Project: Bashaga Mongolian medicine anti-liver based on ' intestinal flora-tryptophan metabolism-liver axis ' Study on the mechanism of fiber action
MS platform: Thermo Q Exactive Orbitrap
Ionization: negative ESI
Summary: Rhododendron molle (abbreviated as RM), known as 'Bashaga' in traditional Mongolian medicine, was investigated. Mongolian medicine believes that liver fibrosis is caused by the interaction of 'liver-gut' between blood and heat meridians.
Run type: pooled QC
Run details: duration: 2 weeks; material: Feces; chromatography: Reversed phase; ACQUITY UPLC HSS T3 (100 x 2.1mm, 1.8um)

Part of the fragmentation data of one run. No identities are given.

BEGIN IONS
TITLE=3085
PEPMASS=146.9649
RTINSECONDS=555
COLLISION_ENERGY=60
61.9869 999
87.9241 26
END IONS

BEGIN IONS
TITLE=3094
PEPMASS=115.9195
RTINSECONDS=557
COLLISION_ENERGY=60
99.9244 999
100.9245 47
115.9194 119
END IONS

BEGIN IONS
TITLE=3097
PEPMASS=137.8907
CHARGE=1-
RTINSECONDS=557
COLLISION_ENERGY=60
93.0329 123
99.9245 999
100.9245 303
101.9228 168
125.1413 25
137.8906 140
END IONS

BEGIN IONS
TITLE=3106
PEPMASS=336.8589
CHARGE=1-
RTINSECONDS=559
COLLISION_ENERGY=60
126.9161 672
190.9375 999
215.0159 685
221.0256 677
224.2322 680
316.0102 806
END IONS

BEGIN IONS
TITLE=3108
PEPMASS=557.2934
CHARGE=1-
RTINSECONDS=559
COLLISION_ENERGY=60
99.9244 396
100.9322 264
115.9194 999
116.9193 50
116.9270 35
141.8358 30
546.5700 38
END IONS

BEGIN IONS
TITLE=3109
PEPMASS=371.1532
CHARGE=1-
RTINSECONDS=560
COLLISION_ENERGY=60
99.9244 742
115.9190 75
116.9273 999
117.9273 81
END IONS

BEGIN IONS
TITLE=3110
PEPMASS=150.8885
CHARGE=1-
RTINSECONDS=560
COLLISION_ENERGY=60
69.8828 21
99.9246 30
115.9195 66
118.8985 999
119.8988 126
END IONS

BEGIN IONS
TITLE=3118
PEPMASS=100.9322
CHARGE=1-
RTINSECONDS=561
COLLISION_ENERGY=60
99.9244 999
100.9246 86
100.9321 54
100.9594 18
END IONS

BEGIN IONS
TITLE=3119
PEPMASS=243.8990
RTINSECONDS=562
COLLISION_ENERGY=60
61.9869 999
END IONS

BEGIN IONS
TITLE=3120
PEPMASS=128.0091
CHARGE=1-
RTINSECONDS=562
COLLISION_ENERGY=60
51.8980 167
56.7372 174
64.7877 196
70.4220 221
71.0779 210
71.3556 229
86.0499 233
92.3433 999
END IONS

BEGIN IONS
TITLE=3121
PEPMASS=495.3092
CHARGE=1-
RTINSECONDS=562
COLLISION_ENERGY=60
52.0641 33
60.0201 39
61.9868 37
78.9576 999
79.9554 35
109.9708 33
127.9408 31
326.6578 39
END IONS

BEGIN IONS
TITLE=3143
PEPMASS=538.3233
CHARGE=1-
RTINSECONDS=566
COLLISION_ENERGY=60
61.9870 999
78.9575 136
82.0830 64
215.0416 79
316.3023 91
END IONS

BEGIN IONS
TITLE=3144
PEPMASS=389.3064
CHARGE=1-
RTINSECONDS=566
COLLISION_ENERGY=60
57.8912 692
87.0636 703
255.7266 784
273.2326 939
307.7738 807
350.8123 999
END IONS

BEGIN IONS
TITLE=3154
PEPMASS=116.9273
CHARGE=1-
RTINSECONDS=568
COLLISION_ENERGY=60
99.9244 999
100.9246 127
116.9272 128
END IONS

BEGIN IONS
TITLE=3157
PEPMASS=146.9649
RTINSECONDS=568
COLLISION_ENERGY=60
61.9869 999
87.9240 35
END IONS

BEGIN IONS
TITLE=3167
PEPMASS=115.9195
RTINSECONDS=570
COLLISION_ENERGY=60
99.9245 999
100.9246 46
115.9194 150
END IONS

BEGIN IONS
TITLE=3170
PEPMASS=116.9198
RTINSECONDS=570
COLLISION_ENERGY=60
99.9244 999
100.9245 133
END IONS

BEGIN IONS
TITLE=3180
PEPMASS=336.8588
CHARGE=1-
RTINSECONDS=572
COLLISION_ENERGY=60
90.1777 674
92.3444 999
93.7818 621
99.9817 614
148.8297 710
202.9677 663
END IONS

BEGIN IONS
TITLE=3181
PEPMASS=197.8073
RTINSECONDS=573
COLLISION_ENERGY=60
61.9869 999
65.8811 216
99.9249 224
112.0248 206
153.9535 204
162.8381 756
168.9031 184
END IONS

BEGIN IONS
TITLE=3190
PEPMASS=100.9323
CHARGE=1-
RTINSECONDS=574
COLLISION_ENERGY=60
99.9244 999
100.9246 80
100.9322 61
100.9595 16
END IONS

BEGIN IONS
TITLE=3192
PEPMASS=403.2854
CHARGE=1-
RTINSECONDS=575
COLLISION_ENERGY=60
50.6414 194
54.3564 208
65.8233 222
95.6838 246
121.0643 347
122.7633 218
149.0599 999
END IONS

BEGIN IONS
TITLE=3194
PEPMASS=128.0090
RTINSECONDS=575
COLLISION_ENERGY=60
57.0664 605
87.8747 794
94.0724 999
112.0075 813
END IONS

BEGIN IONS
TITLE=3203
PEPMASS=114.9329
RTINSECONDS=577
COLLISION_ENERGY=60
97.9300 80
99.9244 999
END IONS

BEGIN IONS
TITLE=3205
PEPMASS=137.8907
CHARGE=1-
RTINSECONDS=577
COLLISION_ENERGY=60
66.0389 33
93.0330 248
99.9244 999
100.9245 315
101.9226 67
137.8910 59
END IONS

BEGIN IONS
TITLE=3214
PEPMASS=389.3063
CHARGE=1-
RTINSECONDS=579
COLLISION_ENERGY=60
65.7280 789
150.6929 943
259.5511 999
END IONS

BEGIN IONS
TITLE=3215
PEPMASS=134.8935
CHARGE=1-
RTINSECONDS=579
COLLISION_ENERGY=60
99.9244 999
100.9245 126
134.8934 390
END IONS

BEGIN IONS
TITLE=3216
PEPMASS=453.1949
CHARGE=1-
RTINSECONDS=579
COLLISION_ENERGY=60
71.0124 109
78.9574 90
99.9244 999
100.9246 62
100.9321 240
115.9194 763
116.9272 493
END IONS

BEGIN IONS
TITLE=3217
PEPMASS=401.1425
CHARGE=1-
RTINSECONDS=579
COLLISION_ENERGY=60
99.9244 999
100.9246 66
100.9322 49
115.9194 164
116.9271 465
END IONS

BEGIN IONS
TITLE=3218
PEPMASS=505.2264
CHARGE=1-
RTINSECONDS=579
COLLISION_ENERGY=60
57.0289 33
63.0556 31
99.9243 999
115.9194 90
116.9273 668
123.0434 46
154.8418 38
218.9234 44
371.8449 44
400.9872 43
END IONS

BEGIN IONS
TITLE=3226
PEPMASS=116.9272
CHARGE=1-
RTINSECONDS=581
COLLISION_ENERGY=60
99.9244 999
100.9245 136
116.9272 116
END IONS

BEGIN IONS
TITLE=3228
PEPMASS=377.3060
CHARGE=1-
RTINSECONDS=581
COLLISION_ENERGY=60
58.8756 143
59.9295 154
79.4127 179
79.8145 146
83.5638 188
92.3416 999
144.5836 182
299.5892 183
END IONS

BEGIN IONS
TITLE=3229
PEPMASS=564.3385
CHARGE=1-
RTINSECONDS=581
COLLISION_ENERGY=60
57.0537 21
61.9869 999
78.9574 31
83.9997 26
204.9291 28
309.2758 28
505.0120 32
END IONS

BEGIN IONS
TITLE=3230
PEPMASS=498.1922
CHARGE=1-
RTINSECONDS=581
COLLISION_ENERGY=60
61.9868 999
75.9612 133
176.9040 170
198.1893 153
256.7769 153
388.4223 184
END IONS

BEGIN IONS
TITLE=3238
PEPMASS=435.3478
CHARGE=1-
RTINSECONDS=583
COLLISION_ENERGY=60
99.9245 999
216.1841 435
287.1688 497
364.1831 591
END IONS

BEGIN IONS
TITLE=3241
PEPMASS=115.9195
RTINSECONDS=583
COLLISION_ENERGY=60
99.9244 999
100.9245 49
115.9194 153
END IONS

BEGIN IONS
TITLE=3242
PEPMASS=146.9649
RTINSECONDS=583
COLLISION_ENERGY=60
61.9869 999
END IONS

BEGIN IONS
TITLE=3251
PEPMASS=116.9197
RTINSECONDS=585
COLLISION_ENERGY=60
99.9244 999
100.9245 130
END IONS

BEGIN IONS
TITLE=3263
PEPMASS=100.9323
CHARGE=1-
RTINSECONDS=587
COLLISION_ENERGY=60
99.9244 999
100.9246 90
100.9322 66
100.9595 13
END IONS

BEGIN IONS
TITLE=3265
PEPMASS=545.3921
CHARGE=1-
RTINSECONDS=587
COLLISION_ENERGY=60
61.9869 999
END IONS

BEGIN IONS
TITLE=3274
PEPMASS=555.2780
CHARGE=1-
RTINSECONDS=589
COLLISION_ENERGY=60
99.9245 269
115.9195 999
324.3768 185
454.0171 200
520.9615 214
END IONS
